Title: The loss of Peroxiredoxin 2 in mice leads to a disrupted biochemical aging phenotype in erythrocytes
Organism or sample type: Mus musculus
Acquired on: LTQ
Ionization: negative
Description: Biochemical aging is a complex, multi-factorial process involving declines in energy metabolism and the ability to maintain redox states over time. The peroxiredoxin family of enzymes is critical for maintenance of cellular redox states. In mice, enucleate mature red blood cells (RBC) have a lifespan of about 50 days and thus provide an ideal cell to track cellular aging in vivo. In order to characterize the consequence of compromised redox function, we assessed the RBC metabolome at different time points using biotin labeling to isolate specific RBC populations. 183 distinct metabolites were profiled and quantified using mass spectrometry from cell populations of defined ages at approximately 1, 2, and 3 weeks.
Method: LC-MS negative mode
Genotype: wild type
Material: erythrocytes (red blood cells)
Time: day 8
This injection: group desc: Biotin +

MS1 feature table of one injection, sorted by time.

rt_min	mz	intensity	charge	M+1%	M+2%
5.24	118.2	4.2e3	-	-	-
5.24	441.6	4.1e3	-	-	-
5.24	154.3	3.4e3	-	-	-
5.24	160.2	2.8e3	-	-	-
5.24	622.4	2.6e3	-	-	-
5.24	665.9	2.1e3	-	-	-
5.24	469.4	1.9e3	-	-	-
5.24	524.5	1.7e3	-	-	-
5.24	608.4	1.5e3	-	-	-
5.25	487.2	1.2e4	-	-	-
5.25	454.4	1.1e4	-	-	-
5.25	268.4	8.1e3	-	-	-
5.25	760.4	8.0e3	-	-	-
5.25	761.5	7.4e3	-	-	-
5.25	460.2	7.3e3	-	-	-
5.25	484.4	7.2e3	-	-	-
5.25	425.5	6.9e3	-	-	-
5.25	489.4	6.1e3	-	-	-
5.25	486.2	6.0e3	-	-	-
5.25	372.5	5.7e3	-	-	-
5.25	207.2	4.9e3	-	-	-
5.25	555.6	4.5e3	-	-	-
5.25	770.9	3.8e3	-	-	-
5.25	388.2	3.6e3	-	-	-
5.25	859.8	3.5e3	-	-	-
5.25	437.3	3.4e3	-	-	-
5.25	452.3	3.1e3	-	-	-
5.25	470.3	2.8e3	-	-	-
5.25	482.2	2.4e3	-	-	-
5.25	584.2	2.3e3	-	-	-
5.25	544.2	2.1e3	-	-	-
5.25	606.4	2.0e3	-	-	-
5.25	583.4	1.8e3	-	-	-
5.25	674.3	1.8e3	-	-	-
5.25	560.4	1.8e3	-	-	-
5.25	696.3	1.7e3	-	-	-
5.25	862.0	1.6e3	-	-	-
5.25	609.3	1.5e3	-	-	-
5.25	736.6	1.4e3	-	-	-
5.26	228.4	9.1e3	-	-	-
